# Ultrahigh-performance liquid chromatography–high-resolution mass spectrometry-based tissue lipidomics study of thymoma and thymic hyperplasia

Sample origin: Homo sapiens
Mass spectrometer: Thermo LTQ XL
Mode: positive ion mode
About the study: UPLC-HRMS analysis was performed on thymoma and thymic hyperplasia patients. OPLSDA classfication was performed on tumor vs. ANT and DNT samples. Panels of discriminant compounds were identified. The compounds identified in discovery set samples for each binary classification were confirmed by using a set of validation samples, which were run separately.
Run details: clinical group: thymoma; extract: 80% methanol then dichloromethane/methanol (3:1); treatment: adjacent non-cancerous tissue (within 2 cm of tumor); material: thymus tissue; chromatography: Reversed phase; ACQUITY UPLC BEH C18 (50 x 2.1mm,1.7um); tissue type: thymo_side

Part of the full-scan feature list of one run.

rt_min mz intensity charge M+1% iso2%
0.66 230.248 8.2e5 1 9 -
0.68 288.290 3.2e5 1 9 -
0.68 274.267 2.5e5 - - -
0.68 304.300 1.9e5 1 14 -
0.68 286.311 1.2e5 1 12 -
0.68 316.285 9.2e4 - - -
0.69 274.290 8.8e4 - - -
0.71 104.107 1.4e6 - - -
0.71 272.260 5.5e5 1 8 12
0.71 290.285 4.5e5 1 13 -
0.72 346.332 1.3e6 1 19 -
0.72 390.358 1.7e5 1 12 -
0.74 302.306 3.9e6 1 20 1
0.75 280.264 2.1e5 1 13 -
0.75 576.410 7.8e4 1 17 -
0.75 258.280 7.6e4 - - -
0.77 296.259 6.9e5 1 16 -
0.77 488.358 4.6e5 1 17 2
0.77 279.160 3.2e5 1 12 -
0.77 341.317 2.7e5 1 13 -
0.77 532.384 2.2e5 1 15 3
0.77 316.322 1.9e5 1 10 -
0.77 112.087 1.6e5 - - -
0.78 444.333 8.7e5 1 17 -
0.78 368.425 2.2e5 1 12 -
0.78 352.306 1.1e5 1 14 -
0.80 400.307 1.0e6 1 15 -
0.80 356.280 6.2e5 1 12 -
0.80 102.127 4.8e5 1 5 -
0.80 172.116 2.8e5 1 3 -
0.80 321.149 1.5e5 1 7 5
0.80 384.312 1.5e5 1 10 -
0.80 424.342 1.4e5 1 15 -
0.80 232.174 1.3e5 1 7 -
0.80 428.337 1.1e5 1 18 -
0.81 298.275 3.3e5 1 12 -
0.81 308.280 1.6e5 1 8 -
0.81 318.316 1.6e5 1 12 -
0.83 374.364 7.1e5 1 20 1
0.83 520.340 6.0e5 1 15 -
0.83 102.127 5.2e5 1 4 -
0.83 343.332 2.7e5 1 11 -
0.83 300.290 2.6e5 1 11 -
0.83 104.107 2.4e5 - - -
0.83 284.332 9.8e4 1 11 -
0.83 342.373 9.7e4 1 13 -
0.83 422.303 9.6e4 - - -
0.83 478.292 8.8e4 1 15 -
0.85 330.337 2.3e6 1 21 1
0.85 298.347 5.0e5 1 18 -
0.86 356.353 1.3e6 1 23 1
0.86 400.379 3.9e5 1 15 -
0.86 548.301 1.9e5 1 21 4
0.86 353.121 1.6e5 1 6 6
0.88 400.343 3.7e5 1 12 -
0.88 530.348 2.9e5 1 17 4
0.88 502.316 2.7e5 1 19 -
0.88 576.331 7.7e4 1 23 -
0.89 426.358 3.9e5 - - -
0.89 399.395 1.1e5 1 17 -
0.89 336.326 9.8e4 1 17 -
0.89 556.441 8.8e4 1 18 -
0.91 429.406 1.0e6 1 22 1
0.91 242.285 4.8e5 1 15 -
0.91 397.379 2.1e5 1 13 -
0.91 512.415 1.2e5 1 15 -
0.92 496.340 1.1e6 1 23 1
0.92 352.322 5.0e5 1 20 -
0.92 102.127 4.9e5 - - -
0.92 260.238 4.2e5 1 11 -
0.92 522.356 3.0e5 1 14 -
0.92 121.122 1.8e5 - - -
0.92 468.389 1.2e5 1 15 -
0.92 424.363 1.2e5 1 10 -
0.92 237.092 1.2e5 - - -
0.92 352.308 1.0e5 - - -
0.92 278.248 7.8e4 1 13 -
0.94 384.348 1.9e6 1 25 1
0.94 380.338 8.0e4 1 11 -
0.96 102.127 4.9e5 - - -
0.96 445.368 9.2e4 1 16 -
0.96 508.435 8.0e4 1 19 -
0.96 232.206 7.4e4 1 9 -
0.97 463.379 3.0e5 1 17 -
0.97 312.363 1.8e5 1 16 -
0.97 485.360 1.1e5 1 16 -
0.97 427.358 1.0e5 1 12 4
0.99 326.379 2.0e6 1 24 1
0.99 402.394 1.4e5 1 10 -
1.00 358.369 1.0e6 1 21 1
1.02 280.264 1.8e6 1 19 -
1.02 559.520 8.5e5 1 36 3
1.02 297.291 2.5e5 1 16 -
1.02 121.122 1.7e5 - - -
1.02 302.246 7.6e4 1 11 -
1.04 172.116 5.5e5 1 6 2
1.05 377.212 4.4e5 1 11 5
1.05 354.337 2.0e5 1 13 -
1.05 232.173 2.0e5 1 5 -
1.05 298.347 9.9e4 - - -
1.05 438.298 9.1e4 1 11 -
1.07 102.127 4.4e5 - - -
1.07 428.373 1.0e5 1 11 -
1.07 177.034 9.8e4 - - -
1.09 284.332 8.8e4 1 12 -
1.12 270.316 8.1e5 1 17 1
1.12 561.536 1.4e5 1 24 -
1.14 256.264 3.2e5 1 13 -
1.14 565.403 8.5e4 - - -
1.15 537.536 5.0e5 1 30 3
1.17 524.372 5.5e5 1 19 2
1.17 338.342 1.0e5 - - -
1.18 189.103 1.9e5 - - -
1.18 619.614 1.1e5 1 30 6
1.18 585.532 9.6e4 1 26 -
1.18 623.530 7.8e4 1 27 7
1.20 563.552 6.2e6 1 40 7
1.20 282.280 5.2e6 1 20 1
1.20 304.262 4.1e5 1 16 -
1.20 228.196 1.7e5 - - -
1.20 298.347 8.8e4 1 12 -
1.21 299.306 7.3e5 1 17 1
1.21 260.238 1.2e5 1 11 -
1.23 482.324 3.6e5 1 15 -
1.23 344.262 2.5e5 1 12 -
1.23 433.285 1.5e5 1 14 -
1.23 244.191 1.2e5 1 6 -
1.25 406.330 5.7e5 1 19 2
1.25 284.295 1.4e5 1 20 -
1.29 102.127 2.8e5 - - -
1.31 102.127 3.4e5 - - -
1.34 102.127 4.7e5 - - -
1.34 132.102 1.1e5 - - -
1.34 177.034 1.1e5 - - -
1.36 558.437 5.2e5 1 35 2
1.39 466.329 1.0e5 1 12 -
1.43 298.311 1.9e5 1 15 -
1.43 132.102 1.0e5 - - -
1.43 167.013 9.7e4 - - -
1.45 429.406 4.8e5 1 24 -
1.46 102.127 5.3e5 - - -
1.60 567.583 2.2e5 1 27 3
1.62 284.295 4.6e5 1 19 1
1.62 121.122 1.1e5 - - -
1.64 310.311 8.7e5 1 21 1
1.64 593.599 6.2e5 1 37 4
1.64 406.330 2.2e5 1 13 -
1.64 327.337 1.2e5 1 12 -
1.64 189.102 1.0e5 1 7 -
1.66 619.615 5.8e5 1 39 4
1.66 591.583 8.6e4 1 25 3
1.67 391.285 3.4e5 1 19 1
1.67 167.013 1.2e5 - - -
1.71 132.102 1.1e5 - - -
1.74 102.127 3.7e5 - - -
1.74 167.013 1.2e5 - - -
1.74 118.086 9.4e4 - - -
1.81 177.034 1.3e5 - - -
1.83 312.326 1.2e5 1 15 -
1.83 186.044 1.1e5 - - -
1.98 132.102 1.0e5 - - -
1.99 118.086 1.1e5 - - -
2.01 177.034 1.3e5 - - -
2.03 102.127 5.4e5 - - -
2.05 132.102 9.7e4 - - -
2.07 167.013 1.4e5 - - -
2.08 174.160 9.3e4 - - -
2.10 121.122 8.2e4 - - -
2.14 118.086 9.7e4 - - -
2.16 102.127 5.6e5 - - -
2.27 326.342 1.3e5 1 17 -
2.29 132.102 9.2e4 - - -
2.30 102.127 5.5e5 - - -
2.38 102.127 5.5e5 - - -
2.38 174.160 9.2e4 - - -
2.45 102.127 5.4e5 - - -
2.47 177.034 1.3e5 - - -
2.47 132.102 9.2e4 - - -
2.49 102.127 5.5e5 - - -
2.49 167.013 1.4e5 - - -
2.49 121.122 7.8e4 - - -
2.58 121.122 8.3e4 - - -
2.62 338.342 8.4e5 1 23 1
2.63 675.678 1.0e6 1 49 8
2.63 406.329 8.8e4 1 13 -
2.65 118.086 8.7e4 - - -
2.65 355.369 8.5e4 1 15 -
2.67 167.013 1.2e5 - - -
2.72 121.122 8.7e4 - - -
2.74 167.013 1.3e5 - - -
2.76 132.102 9.8e4 - - -
2.76 118.086 9.3e4 - - -
2.81 174.160 8.5e4 - - -
2.83 102.127 5.1e5 - - -
2.89 118.086 9.7e4 - - -
2.90 167.013 1.2e5 - - -
2.92 118.086 9.4e4 - - -
2.92 132.102 9.3e4 - - -
2.98 102.127 5.1e5 - - -
3.03 516.426 3.2e5 1 27 2
3.03 488.395 1.9e5 1 19 2
3.07 102.127 5.5e5 - - -
3.07 132.102 8.9e4 - - -
3.20 167.013 1.2e5 - - -
3.20 121.122 8.9e4 - - -
3.21 102.127 5.6e5 - - -
3.27 102.127 5.7e5 - - -
3.29 102.127 5.4e5 - - -
3.30 118.086 1.1e5 - - -
3.32 102.127 5.3e5 - - -
3.32 177.034 1.2e5 - - -
3.34 132.102 9.0e4 - - -
3.34 121.122 8.4e4 - - -
3.36 102.127 5.5e5 - - -
3.41 167.013 1.2e5 - - -
3.51 102.127 5.7e5 - - -
3.52 132.102 9.1e4 - - -
3.56 102.127 5.4e5 - - -
3.56 177.034 1.2e5 - - -
3.58 118.086 1.0e5 - - -
3.58 121.122 9.6e4 - - -
3.60 102.127 5.7e5 - - -
3.63 102.127 5.4e5 - - -
3.78 102.127 5.9e5 - - -
3.78 177.034 1.2e5 - - -
3.80 118.086 1.0e5 - - -
3.83 102.127 5.6e5 - - -
3.83 429.375 2.4e5 1 22 1
3.89 121.122 9.7e4 - - -
3.91 102.127 5.7e5 - - -
3.91 174.160 9.1e4 - - -
3.94 476.410 3.2e5 1 27 2
3.94 431.353 2.8e5 1 25 2
3.98 102.127 5.8e5 - - -
4.17 512.504 5.6e5 1 31 2
4.26 121.122 1.3e5 - - -
4.28 102.127 6.2e5 - - -
4.31 462.147 1.8e5 1 22 10
4.49 516.426 4.4e5 1 27 2
4.51 544.458 5.0e5 1 30 2
4.61 121.122 1.5e5 - - -
4.63 102.127 6.0e5 - - -
4.63 118.086 9.7e4 - - -
4.70 102.127 6.1e5 - - -
4.70 675.546 5.3e5 1 37 4
4.75 102.127 5.7e5 - - -
4.75 171.149 7.6e4 - - -
4.81 118.086 9.9e4 - - -
4.86 102.127 6.1e5 - - -
4.88 132.102 9.3e4 - - -
4.93 102.127 6.0e5 - - -
4.96 102.127 6.3e5 - - -
5.02 102.127 5.8e5 1 7 -
5.05 701.562 1.2e6 1 43 5
5.05 102.127 6.6e5 1 6 -
5.05 830.571 1.8e5 1 34 -
5.09 731.543 2.7e5 - - -
5.10 338.342 4.7e5 - - -
5.10 121.122 1.9e5 - - -
5.12 384.348 2.8e6 1 25 2
5.13 406.330 5.4e5 1 20 1
5.13 237.092 2.2e5 1 5 -
5.13 189.103 2.0e5 1 7 -
5.13 177.034 1.7e5 1 3 -
5.13 311.014 1.5e5 1 4 -
5.13 250.957 1.0e5 - - -
5.13 369.352 9.8e4 1 14 -
5.13 167.013 9.3e4 - - -
5.13 114.066 8.0e4 - - -
5.15 102.127 5.2e5 - - -
5.17 730.541 7.4e5 - - -
5.18 339.346 1.0e5 1 6 -
5.18 416.365 7.7e4 1 23 -
5.23 121.122 1.7e5 - - -
5.24 102.127 6.4e5 - - -
5.26 429.374 1.7e5 1 15 -
5.28 806.573 2.5e6 1 51 11
5.29 102.127 7.0e5 - - -
5.31 756.557 2.0e6 1 44 7
5.31 118.086 1.1e5 - - -
5.32 780.557 1.3e6 1 47 6
5.32 102.127 6.8e5 - - -
5.32 876.561 1.6e5 1 46 9
5.39 689.562 1.8e6 1 41 6
5.42 102.127 7.0e5 - - -
5.42 121.122 1.7e5 - - -
5.49 782.572 4.2e6 1 48 12
5.49 102.127 6.7e5 - - -
5.52 121.122 1.8e5 - - -
5.53 102.127 7.2e5 - - -
5.53 174.160 1.0e5 - - -
5.55 902.578 3.0e5 1 40 7
5.55 764.524 1.8e5 1 31 6
5.55 852.561 1.3e5 1 37 8
5.58 540.535 2.7e5 1 24 -
5.66 429.406 1.5e6 1 26 2
5.66 878.578 4.4e5 1 33 5
5.66 536.166 4.1e5 1 38 17
5.66 121.122 1.8e5 - - -
5.70 719.571 2.0e5 - - -
5.75 102.127 5.9e5 - - -
5.76 761.516 8.7e4 - - -
5.78 430.381 1.0e5 1 18 4
5.80 102.127 5.4e5 - - -
5.83 760.515 3.0e5 - - -
5.83 572.489 2.8e5 1 24 3
5.83 544.458 2.7e5 1 22 3
5.83 740.524 1.6e5 1 32 -
5.86 744.556 2.9e5 1 26 6
5.88 806.573 4.5e6 1 52 18
5.89 1024.678 9.6e4 1 45 15
5.96 102.127 5.5e5 - - -
5.97 832.587 2.8e5 1 39 7
6.01 102.127 5.3e5 - - -
6.02 510.488 1.2e5 1 24 3
6.07 102.127 4.2e5 - - -
6.10 121.122 1.9e5 - - -
6.14 703.578 2.1e7 1 43 10
6.14 725.556 1.7e5 1 33 7
6.17 706.540 9.9e5 - - -
6.17 703.609 1.3e5 - - -
6.18 703.552 1.6e5 1 45 6
6.21 862.625 1.1e5 1 46 -
6.21 766.574 1.0e5 1 35 -
6.23 536.504 2.5e5 1 21 4
6.24 707.541 3.2e5 - - -
6.24 703.601 1.7e5 1 42 -
6.26 764.524 3.7e5 1 32 -
6.26 102.127 3.3e5 - - -
6.31 703.554 1.3e5 - - -
6.34 729.592 6.0e5 1 37 6
6.34 121.122 1.9e5 - - -
6.35 782.573 1.5e7 1 49 -
6.35 785.578 2.2e5 1 9 -
6.35 722.512 8.2e4 1 40 -
6.41 121.122 2.1e5 - - -
6.41 748.528 1.1e5 1 39 10
6.43 732.556 2.4e6 1 44 7
6.44 102.127 3.6e5 - - -
6.44 782.607 9.9e4 1 48 -
6.48 808.587 3.1e6 1 51 10
6.54 790.573 1.2e5 1 39 11
6.58 724.529 9.6e4 - - -
6.63 759.534 1.0e5 - - -
6.64 758.573 4.8e7 1 47 12
6.64 759.608 1.7e5 1 26 7
6.64 780.550 1.6e5 1 56 -
6.64 759.544 1.4e5 1 24 -
6.66 834.600 1.4e5 1 41 11
6.67 758.643 9.9e4 1 45 17
6.69 761.579 7.4e5 - - -
6.69 758.528 1.3e5 - - -
6.70 121.122 2.2e5 - - -
6.73 836.544 3.4e5 - - -
6.78 784.587 8.0e6 1 47 -
6.78 740.526 9.9e5 1 29 5
6.78 837.546 1.4e5 1 26 -
6.78 787.593 1.0e5 - - -
6.78 758.676 9.1e4 - - -
6.78 758.484 7.9e4 1 52 -
6.81 758.604 3.6e5 - - -
6.81 758.539 3.0e5 - - -
6.81 758.612 1.8e5 - - -
6.81 759.598 1.6e5 - - -
6.84 758.522 1.2e5 - - -
6.90 786.592 8.4e5 - - -
6.91 766.539 3.7e5 1 36 -
6.91 102.127 2.5e5 - - -
6.91 632.525 8.4e4 1 35 9
6.93 904.595 3.7e6 1 50 10
6.93 705.592 2.2e6 1 41 6
6.93 100.512 2.1e5 - - -
6.93 758.601 1.5e5 - - -
6.93 100.623 9.8e4 - - -
6.93 759.552 8.3e4 - - -
6.96 121.122 2.2e5 - - -
6.99 758.605 1.2e5 - - -
7.05 748.531 1.0e6 1 38 5
7.08 720.555 3.5e5 1 30 -
7.11 766.577 2.7e6 1 46 -
7.11 717.592 6.7e5 1 33 6
7.12 716.525 1.2e6 1 40 6
7.14 102.127 3.1e5 - - -
7.14 774.544 1.9e5 1 38 9
7.19 793.594 2.5e5 1 18 4
7.23 792.591 5.5e5 - - -
7.23 102.127 3.4e5 - - -
7.23 880.591 1.6e5 - - -
7.25 812.546 9.9e5 1 40 -
7.25 746.572 2.8e5 - - -
7.26 742.543 9.5e5 1 39 5
7.26 102.127 3.6e5 - - -
7.26 716.558 1.2e5 1 35 8
7.29 796.585 1.9e5 1 40 10
7.29 838.559 1.2e5 1 44 -
7.29 762.528 1.0e5 1 40 -
7.29 747.574 8.8e4 - - -
7.32 610.185 9.8e5 1 54 31
7.36 429.406 9.3e5 1 25 -
7.37 385.351 4.3e5 - - -
